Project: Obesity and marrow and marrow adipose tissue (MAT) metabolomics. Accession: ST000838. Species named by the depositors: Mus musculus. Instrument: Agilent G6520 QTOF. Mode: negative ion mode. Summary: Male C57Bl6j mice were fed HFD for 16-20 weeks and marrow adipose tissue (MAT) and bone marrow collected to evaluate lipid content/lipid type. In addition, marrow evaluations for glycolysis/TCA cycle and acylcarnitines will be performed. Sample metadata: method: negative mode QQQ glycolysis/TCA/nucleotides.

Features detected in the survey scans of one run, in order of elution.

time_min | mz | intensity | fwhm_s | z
6.12 | 250.044 | 1.2e3 | 5 | -
6.12 | 275.110 | 1.0e3 | 19 | -
6.12 | 136.935 | 8.4e2 | 28 | -
6.12 | 293.894 | 8.3e2 | 49 | -
6.14 | 330.978 | 1.3e3 | 40 | -
6.14 | 270.901 | 1.2e3 | 29 | -
6.21 | 331.102 | 9.1e2 | 13 | -
6.22 | 119.023 | 1.4e3 | 9 | -
6.22 | 250.980 | 1.0e3 | 11 | -
6.24 | 326.026 | 8.9e2 | 32 | -
6.24 | 389.121 | 8.7e2 | 15 | -
6.26 | 486.253 | 9.3e2 | 70 | -
6.27 | 209.067 | 1.2e3 | 15 | -
6.27 | 280.988 | 9.2e2 | 14 | -
6.30 | 332.916 | 9.5e2 | 21 | -
6.34 | 503.273 | 8.5e2 | 28 | -
6.35 | 276.052 | 1.4e3 | 38 | -
6.35 | 461.276 | 9.2e2 | 6 | -
6.35 | 253.221 | 8.2e2 | 14 | -
6.39 | 311.911 | 1.5e3 | 118 | -
6.40 | 389.022 | 1.2e3 | 30 | -
6.40 | 317.096 | 9.4e2 | 10 | -
6.40 | 502.257 | 7.7e2 | 29 | -
6.42 | 198.956 | 1.4e3 | 32 | -
6.42 | 337.901 | 1.2e3 | 84 | -
6.42 | 304.064 | 1.1e3 | 81 | -
6.42 | 195.037 | 8.5e2 | 11 | -
6.44 | 421.229 | 1.2e3 | 121 | -
6.44 | 276.935 | 1.2e3 | 6 | -
6.44 | 341.039 | 1.1e3 | 11 | -
6.45 | 313.911 | 1.5e3 | 41 | -
6.45 | 259.923 | 1.1e3 | 29 | -
6.45 | 515.285 | 8.8e2 | 27 | -
6.47 | 297.030 | 1.4e3 | 59 | -
6.47 | 331.099 | 1.3e3 | 24 | -
6.47 | 624.324 | 1.3e3 | 38 | -
6.47 | 365.033 | 1.1e3 | 40 | -
6.47 | 209.065 | 9.9e2 | 5 | -
6.47 | 164.838 | 9.7e2 | 85 | -
6.47 | 330.088 | 9.5e2 | 39 | -
6.47 | 401.005 | 8.7e2 | 12 | 1
6.47 | 275.057 | 8.0e2 | 27 | -
6.49 | 487.283 | 1.6e3 | 203 | -
6.49 | 250.041 | 1.5e3 | 24 | -
6.49 | 347.093 | 1.4e3 | 7 | -
6.49 | 338.898 | 1.1e3 | 17 | -
6.50 | 211.933 | 1.5e3 | 206 | -
6.50 | 257.927 | 1.3e3 | 54 | -
6.50 | 389.120 | 9.0e2 | 27 | -
6.50 | 529.287 | 8.0e2 | 44 | -
6.50 | 431.174 | 7.9e2 | 10 | -
6.52 | 317.093 | 9.9e2 | 18 | -
6.52 | 434.976 | 8.5e2 | 51 | -
6.54 | 212.932 | 1.3e3 | 155 | -
6.54 | 335.905 | 1.1e3 | 49 | -
6.54 | 265.148 | 1.1e3 | 42 | -
6.54 | 132.900 | 8.5e2 | 7 | -
6.55 | 341.033 | 1.1e3 | 24 | -
6.55 | 195.034 | 8.3e2 | 28 | -
6.55 | 253.020 | 7.8e2 | 8 | -
6.57 | 263.057 | 1.9e3 | 121 | -
6.59 | 276.052 | 1.5e3 | 12 | -
6.59 | 128.035 | 1.3e3 | 111 | -
6.59 | 270.906 | 8.1e2 | 9 | -
6.60 | 489.279 | 8.0e2 | 15 | -
6.62 | 326.023 | 8.0e2 | 5 | -
6.65 | 250.041 | 1.2e3 | 21 | -
6.67 | 515.278 | 8.0e2 | 32 | -
6.75 | 280.986 | 1.1e3 | 85 | -
6.75 | 136.934 | 9.0e2 | 15 | -
6.77 | 489.276 | 7.8e2 | 41 | -
6.80 | 198.958 | 8.5e2 | 19 | -
6.82 | 253.016 | 1.1e3 | 11 | -
6.82 | 275.109 | 8.0e2 | 10 | -
6.84 | 325.186 | 1.2e3 | 60 | -
6.84 | 209.066 | 1.1e3 | 17 | -
6.84 | 276.934 | 7.9e2 | 24 | -
6.85 | 350.866 | 8.4e2 | 18 | -
6.87 | 250.982 | 1.2e3 | 11 | -
6.87 | 337.900 | 8.9e2 | 55 | -
6.89 | 388.140 | 1.0e3 | 11 | -
6.90 | 366.890 | 1.9e3 | 207 | -
6.92 | 270.902 | 1.1e3 | 38 | -
6.93 | 313.913 | 1.0e3 | 14 | -
6.93 | 389.127 | 7.9e2 | 10 | -
6.95 | 290.909 | 1.4e3 | 235 | -
6.95 | 313.910 | 1.0e3 | 24 | -
6.97 | 281.251 | 1.6e3 | 154 | -
7.00 | 331.099 | 9.1e2 | 9 | -
7.02 | 209.067 | 1.3e3 | 62 | -
7.02 | 269.248 | 8.5e2 | 66 | -
7.03 | 198.956 | 1.0e3 | 34 | -
7.10 | 195.035 | 9.2e2 | 12 | -
7.10 | 365.892 | 8.3e2 | 27 | -
7.12 | 250.039 | 1.2e3 | 19 | -
7.12 | 263.059 | 1.2e3 | 14 | -
7.15 | 297.029 | 1.3e3 | 10 | -
7.17 | 284.271 | 1.3e3 | 11 | -
7.17 | 338.900 | 8.1e2 | 30 | -
7.18 | 330.977 | 1.3e3 | 35 | -
7.18 | 388.139 | 1.0e3 | 9 | -
7.18 | 136.932 | 8.1e2 | 33 | -
7.18 | 501.267 | 7.7e2 | 20 | -
7.20 | 311.171 | 1.4e3 | 56 | -
7.20 | 325.186 | 1.1e3 | 52 | -
7.23 | 177.043 | 1.2e3 | 62 | -
7.27 | 346.094 | 7.9e2 | 10 | -
7.28 | 402.998 | 8.1e2 | 31 | -
7.30 | 250.982 | 1.5e3 | 25 | -
7.30 | 263.056 | 1.2e3 | 11 | -
7.30 | 251.034 | 8.0e2 | 37 | -
7.32 | 304.067 | 8.7e2 | 8 | -
7.32 | 502.259 | 7.9e2 | 24 | -
7.35 | 330.978 | 1.5e3 | 16 | -
7.35 | 326.027 | 8.5e2 | 10 | -
7.37 | 265.150 | 1.1e3 | 60 | -
7.37 | 253.020 | 1.1e3 | 10 | -
7.37 | 372.138 | 9.5e2 | 64 | -
7.38 | 250.043 | 1.3e3 | 27 | -
7.38 | 119.022 | 1.3e3 | 88 | -
7.38 | 370.871 | 9.1e2 | 28 | -
7.38 | 389.121 | 8.9e2 | 12 | -
7.38 | 365.891 | 8.8e2 | 48 | -
7.40 | 195.905 | 1.2e3 | 13 | -
7.40 | 297.031 | 1.1e3 | 22 | -
7.42 | 275.107 | 9.1e2 | 33 | -
7.45 | 297.033 | 1.0e3 | 17 | -
7.45 | 253.017 | 9.1e2 | 8 | -
7.45 | 502.256 | 8.0e2 | 76 | -
7.47 | 208.071 | 1.3e3 | 5 | -
7.47 | 304.064 | 8.6e2 | 7 | -
7.50 | 253.219 | 1.1e3 | 97 | -
7.50 | 331.099 | 1.1e3 | 10 | -
7.50 | 195.036 | 8.6e2 | 16 | -
7.50 | 389.021 | 7.8e2 | 15 | -
7.52 | 180.991 | 1.5e3 | 64 | -
7.53 | 241.218 | 1.1e3 | 52 | -
7.53 | 293.181 | 9.4e2 | 147 | -
7.53 | 196.909 | 8.9e2 | 8 | -
7.56 | 177.041 | 1.1e3 | 32 | -
7.58 | 128.035 | 1.8e3 | 29 | -
7.58 | 290.909 | 1.3e3 | 40 | -
7.61 | 211.066 | 7.9e2 | 7 | -
7.63 | 365.030 | 8.2e2 | 14 | -
7.65 | 332.919 | 1.0e3 | 42 | -
7.66 | 270.900 | 8.7e2 | 9 | -
7.68 | 253.014 | 1.1e3 | 11 | -
7.70 | 341.035 | 1.5e3 | 68 | -
7.70 | 335.906 | 7.9e2 | 31 | -
7.73 | 241.219 | 1.4e3 | 146 | -
7.76 | 314.908 | 1.7e3 | 29 | -
7.76 | 250.986 | 1.1e3 | 5 | -
7.76 | 489.280 | 9.7e2 | 29 | -
7.76 | 501.263 | 9.3e2 | 13 | -
7.78 | 341.039 | 1.2e3 | 5 | -
7.81 | 275.107 | 7.7e2 | 42 | -
7.83 | 314.909 | 1.3e3 | 74 | -
7.83 | 209.068 | 1.2e3 | 35 | -
7.85 | 330.975 | 1.4e3 | 40 | -
7.86 | 389.019 | 8.6e2 | 21 | -
7.91 | 290.912 | 1.4e3 | 10 | -
7.93 | 331.103 | 1.1e3 | 10 | -
7.96 | 157.123 | 9.2e2 | 50 | -
7.96 | 276.935 | 9.2e2 | 24 | -
7.98 | 313.909 | 8.5e2 | 10 | -
8.00 | 318.071 | 7.8e2 | 19 | -
8.01 | 230.989 | 1.4e3 | 223 | -
8.01 | 290.909 | 1.1e3 | 12 | -
8.06 | 403.000 | 9.5e2 | 23 | -
8.06 | 195.910 | 8.3e2 | 6 | -
8.08 | 119.022 | 1.3e3 | 29 | -
8.10 | 313.913 | 7.9e2 | 43 | -
8.11 | 325.190 | 9.0e2 | 9 | -
8.11 | 332.919 | 7.9e2 | 26 | -
8.13 | 335.906 | 8.7e2 | 24 | -
8.15 | 297.031 | 1.2e3 | 48 | -
8.15 | 177.044 | 1.2e3 | 42 | -
8.16 | 241.222 | 1.0e3 | 8 | -
8.21 | 270.903 | 9.1e2 | 16 | -
8.23 | 311.170 | 1.2e3 | 53 | -
8.24 | 330.980 | 1.3e3 | 15 | -
8.24 | 290.908 | 1.0e3 | 6 | -
8.24 | 330.088 | 8.3e2 | 50 | -
8.24 | 199.172 | 8.2e2 | 24 | -
8.26 | 212.931 | 1.2e3 | 9 | -
8.26 | 275.110 | 1.0e3 | 21 | -
8.26 | 136.933 | 7.9e2 | 11 | -
8.28 | 250.041 | 1.3e3 | 17 | -
8.28 | 326.025 | 1.2e3 | 105 | -
8.28 | 263.058 | 1.2e3 | 21 | -
8.28 | 340.042 | 7.9e2 | 31 | -
8.29 | 193.055 | 1.3e3 | 116 | -
8.29 | 503.276 | 8.1e2 | 14 | -
8.33 | 193.056 | 1.5e3 | 155 | -
8.33 | 198.956 | 9.1e2 | 101 | -
8.34 | 265.150 | 1.1e3 | 57 | -
8.34 | 290.908 | 9.7e2 | 8 | -
8.34 | 318.069 | 9.3e2 | 30 | -
8.34 | 472.247 | 7.8e2 | 25 | -
8.36 | 290.913 | 1.2e3 | 18 | -
